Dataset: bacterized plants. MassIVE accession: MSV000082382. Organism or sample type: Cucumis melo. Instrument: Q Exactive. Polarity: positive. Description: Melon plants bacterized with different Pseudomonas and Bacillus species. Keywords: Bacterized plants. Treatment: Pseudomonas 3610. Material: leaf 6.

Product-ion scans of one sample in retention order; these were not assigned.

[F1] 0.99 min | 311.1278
m/z: 216.055,198.044,84.960,234.065,188.059,311.126,170.049
RelativeIntensity: 100,20,16,15,10,6,4

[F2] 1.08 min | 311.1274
m/z: 216.055,198.044,84.960,234.065,188.059,311.128,170.049,114.091
RelativeIntensity: 100,21,18,17,12,7,3,3

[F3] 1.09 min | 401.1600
m/z: 194.081,182.081,212.092,152.071,271.107,355.149,186.077,226.072,168.065,166.086
RelativeIntensity: 100,98,69,34,27,19,12,12,11,7

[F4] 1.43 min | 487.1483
m/z: 441.144,321.101,279.090,303.090,297.101,261.080,98.975,219.018,237.028,339.111
RelativeIntensity: 100,33,32,21,21,14,10,10,9,7

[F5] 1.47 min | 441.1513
m/z: 441.147,216.069,149.074,234.133,261.127,262.076,302.124,212.141
RelativeIntensity: 100,30,23,14,10,7,7,6

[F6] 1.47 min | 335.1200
m/z: 271.108,243.113,299.103,317.113,245.093,287.102,229.097,215.117,289.118,257.092
RelativeIntensity: 100,36,24,13,11,11,11,11,10,8

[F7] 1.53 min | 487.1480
m/z: 441.143,279.090,297.101,321.101,219.018,237.028,303.089,261.080,98.975,487.153
RelativeIntensity: 100,31,21,20,15,11,11,10,9,5

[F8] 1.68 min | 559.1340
m/z: 219.018,237.028,351.060,333.049,303.038,285.027,98.975,201.007,513.126,189.007
RelativeIntensity: 100,89,42,26,19,14,13,12,10,9

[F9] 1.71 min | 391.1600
m/z: 391.156,244.108,319.137,149.024,229.105,132.045,139.087,206.043,204.064,179.056
RelativeIntensity: 100,62,21,11,6,6,5,5,3,3

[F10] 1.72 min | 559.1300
m/z: 219.018,237.028,351.061,333.050,303.039,285.028,513.130,110.976,170.997,189.007
RelativeIntensity: 100,77,48,28,17,10,8,7,7,7

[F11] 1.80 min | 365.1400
m/z: 365.135,334.116,335.124,319.129,306.121,301.082,318.122,273.087,318.095,139.039
RelativeIntensity: 100,75,17,11,7,6,5,3,3,2

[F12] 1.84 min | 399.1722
m/z: 194.081,212.092,152.071,177.055,271.108,131.049,163.076,166.086,243.113,182.081
RelativeIntensity: 100,82,20,13,11,11,6,4,3,3

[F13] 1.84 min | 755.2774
m/z: 389.132,357.106,313.116
RelativeIntensity: 100,70,31

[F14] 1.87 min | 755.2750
m/z: 389.132,357.106,313.116
RelativeIntensity: 100,65,32

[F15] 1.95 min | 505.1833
m/z: 505.177,163.039,287.111,343.130,181.053,213.066,329.111,396.157,267.162,109.955
RelativeIntensity: 100,12,12,9,5,3,3,3,2,2

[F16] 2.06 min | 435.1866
m/z: 343.093,291.098,245.092,325.080,315.094,154.085,297.086,271.107
RelativeIntensity: 100,19,17,8,5,5,4,3

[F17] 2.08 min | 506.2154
m/z: 309.108,315.134,341.135,205.123,166.086,269.128,137.096,119.073,176.034,223.132
RelativeIntensity: 100,28,21,15,13,12,11,10,9,9

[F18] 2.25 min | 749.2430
m/z: 139.087,301.139,329.063,283.128,353.064,730.831,137.929
RelativeIntensity: 100,28,12,11,7,6,5

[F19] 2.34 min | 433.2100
m/z: 433.205,283.060,313.071,337.071,276.086,379.081,323.091,367.082,361.072,271.152
RelativeIntensity: 100,22,14,8,5,4,3,3,3,3

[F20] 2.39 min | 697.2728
m/z: 301.118,319.129,259.108,337.140,273.124,343.130,138.055,255.113,206.081,283.108
RelativeIntensity: 100,98,48,14,6,6,5,4,4,3

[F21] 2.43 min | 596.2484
m/z: 357.109,305.113,287.103,329.115,389.133,293.091,339.099,305.799,558.156,527.622
RelativeIntensity: 100,59,34,24,19,5,5,5,4,4

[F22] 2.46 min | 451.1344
m/z: 246.100,314.090,342.085,286.095,215.082,218.105,227.081,274.098,274.129,258.100
RelativeIntensity: 100,70,50,43,16,14,13,12,11,11

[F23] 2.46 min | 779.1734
m/z: 779.177,234.074,453.083,147.044,321.038,471.089,415.195,391.148,666.372,179.056
RelativeIntensity: 100,61,30,16,13,8,6,6,5,5

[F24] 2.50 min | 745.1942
m/z: 151.039,313.070,283.060,337.071,367.083,397.092,120.045,379.083,415.103,433.112
RelativeIntensity: 100,64,39,30,23,13,13,7,7,6

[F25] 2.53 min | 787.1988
m/z: 177.055,163.039,329.066,182.081,343.082,299.055,145.029,353.066,313.070,367.082
RelativeIntensity: 100,66,61,38,37,35,31,25,19,15

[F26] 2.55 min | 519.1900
m/z: 204.066,172.040,166.086,357.146,475.220,190.050
RelativeIntensity: 100,14,12,4,3,3

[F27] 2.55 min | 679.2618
m/z: 319.129,301.118,259.108,337.141,190.050,255.113,166.087,273.124,283.107,299.139
RelativeIntensity: 100,96,45,14,5,5,5,5,4,4

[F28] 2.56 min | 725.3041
m/z: 194.081,204.066,212.092,182.081,152.071,166.086,325.118,172.039,301.118,357.145
RelativeIntensity: 100,90,85,24,21,13,13,12,12,11

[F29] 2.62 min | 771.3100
m/z: 147.044,343.082,313.070,367.082,397.092,463.124,445.113,409.093,427.102,182.081
RelativeIntensity: 100,46,27,19,9,9,8,8,8,8

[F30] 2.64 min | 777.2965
m/z: 234.074,777.296,179.055,745.269,361.080,192.063,378.083,391.093,379.089,391.147
RelativeIntensity: 100,47,24,13,13,8,8,7,6,6

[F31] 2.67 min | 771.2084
m/z: 177.055,313.071,145.029,283.060,337.071,182.082,367.082,433.113,415.103,379.082
RelativeIntensity: 100,33,21,20,16,10,8,8,8,7

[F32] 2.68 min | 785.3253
m/z: 226.108,333.145,303.134,371.124,332.137,349.140,331.129,319.129,182.081,534.185
RelativeIntensity: 100,28,27,17,17,15,14,13,10,8

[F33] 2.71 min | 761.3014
m/z: 179.056,248.090,761.301,180.063,380.135,405.164,148.037,379.127
RelativeIntensity: 100,73,19,15,13,10,8,6

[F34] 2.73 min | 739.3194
m/z: 226.108,204.066,333.145,182.081,373.140,341.114,172.039,357.144,351.155
RelativeIntensity: 100,30,15,7,6,5,4,3,3

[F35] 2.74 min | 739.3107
m/z: 226.108,204.066,373.140,341.114,333.145,182.081,194.081,301.118,319.129,136.076
RelativeIntensity: 100,29,25,17,17,16,6,6,6,5

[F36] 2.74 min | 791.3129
m/z: 248.090,179.056,180.064,791.309,405.163,148.037,377.111,378.119,162.053,410.146
RelativeIntensity: 100,98,20,11,10,9,5,4,4,4

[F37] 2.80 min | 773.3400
m/z: 567.217,369.107,370.112,401.135,566.213,368.101,402.138,535.191,182.081,400.126
RelativeIntensity: 100,97,76,35,35,26,25,19,17,13

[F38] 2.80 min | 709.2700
m/z: 339.098,311.103,371.124,166.087,357.108,504.177,495.164,536.203,321.087,323.103
RelativeIntensity: 100,19,18,14,12,9,9,9,8,8

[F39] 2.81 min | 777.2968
m/z: 391.091,588.196,423.117,347.101,777.296,264.084,332.077,249.061,369.106,422.109
RelativeIntensity: 100,40,39,31,28,23,20,16,9,9

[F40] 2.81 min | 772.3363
m/z: 369.109,566.214,401.135,368.101,400.128,534.188,182.081,315.098,387.119,341.113
RelativeIntensity: 100,99,38,37,20,18,17,12,12,11

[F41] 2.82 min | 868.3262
m/z: 563.190,564.201,164.071,578.179,204.066,136.076,502.161,492.172,656.212,475.172
RelativeIntensity: 100,32,18,10,9,7,6,6,6,6

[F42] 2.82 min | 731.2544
m/z: 548.165,179.055,361.080,392.099,360.072,391.091,347.101,315.074,348.108,148.037
RelativeIntensity: 100,43,17,15,12,9,9,6,6,6

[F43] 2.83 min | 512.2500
m/z: 269.154,297.148,223.148,251.143,227.107,183.117,169.101,225.164,315.159,181.101
RelativeIntensity: 100,94,25,18,8,8,7,6,6,6

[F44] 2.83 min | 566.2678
m/z: 147.044,369.108,368.100,341.113,309.094,315.097,534.188,165.055,291.086,295.106
RelativeIntensity: 100,34,16,11,10,10,9,9,8,6

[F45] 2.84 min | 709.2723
m/z: 339.098,371.124,552.238,311.102,357.109,495.164,536.203,166.086,504.177,323.103
RelativeIntensity: 100,25,19,16,15,14,11,11,9,9

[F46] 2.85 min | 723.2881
m/z: 369.108,401.135,566.214,534.187,368.101,315.097,549.187,341.113,347.124,220.097
RelativeIntensity: 100,54,54,32,25,24,23,20,16,15

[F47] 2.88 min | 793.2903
m/z: 179.055,419.143,264.084,249.061,404.119,248.053,263.076,148.037,234.074
RelativeIntensity: 100,38,28,25,13,12,6,5,4

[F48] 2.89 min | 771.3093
m/z: 242.102,204.066,224.092,182.081,357.145,172.039,209.069
RelativeIntensity: 100,67,61,17,9,8,5

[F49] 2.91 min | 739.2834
m/z: 399.119,369.109,368.101,400.127,534.187,566.214,341.114,582.210,401.135,367.093
RelativeIntensity: 100,85,71,64,28,20,17,14,14,14

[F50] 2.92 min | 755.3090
m/z: 369.109,566.214,401.135,368.101,400.127,387.119,534.187,341.113,315.098,234.076
RelativeIntensity: 100,71,41,38,19,18,15,13,13,8

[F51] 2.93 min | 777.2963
m/z: 391.090,423.116,347.101,777.296,588.196,332.077,369.106,745.269,556.169,390.082
RelativeIntensity: 100,40,32,30,29,21,9,7,6,6

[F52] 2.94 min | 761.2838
m/z: 578.175,390.083,391.091,422.109,482.169,423.117,573.206,421.102,729.274,541.182
RelativeIntensity: 100,47,44,40,34,33,31,25,25,22

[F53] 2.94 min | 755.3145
m/z: 369.109,566.214,401.135,368.101,400.127,315.097,534.187,387.119,341.114,347.124
RelativeIntensity: 100,78,43,34,19,17,15,13,12,9

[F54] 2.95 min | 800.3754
m/z: 566.214,369.109,401.135,368.101,315.098,400.126,387.120,347.126,534.184,598.239
RelativeIntensity: 100,87,36,33,20,16,12,11,11,10

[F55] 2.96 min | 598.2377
m/z: 315.097,566.214,369.109,220.097,347.125,368.101,534.185,341.114,538.219,400.127
RelativeIntensity: 100,86,73,38,37,28,18,18,17,16

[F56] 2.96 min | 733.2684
m/z: 429.164,179.056,733.267,379.090,273.098,550.173,299.077,300.084,272.089,671.266
RelativeIntensity: 100,68,47,36,15,12,12,12,11,10

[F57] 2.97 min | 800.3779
m/z: 566.215,369.108,315.099,401.134,598.240,368.101,534.184,347.125,400.125,538.215
RelativeIntensity: 100,55,30,26,22,15,15,15,7,6

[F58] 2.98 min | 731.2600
m/z: 548.164,179.055,542.190,361.080,516.210,392.099,360.072,574.217,699.266,391.090
RelativeIntensity: 100,38,27,18,16,15,14,11,10,9

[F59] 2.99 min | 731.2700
m/z: 548.165,179.055,542.191,361.079,516.213,699.262,392.098,574.218,360.072,347.100
RelativeIntensity: 100,47,44,20,19,17,16,15,14,11

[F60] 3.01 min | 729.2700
m/z: 407.122,363.132,179.055,563.188,729.273,564.196,331.105,375.095,361.080,316.082
RelativeIntensity: 100,56,55,44,38,33,33,27,20,18
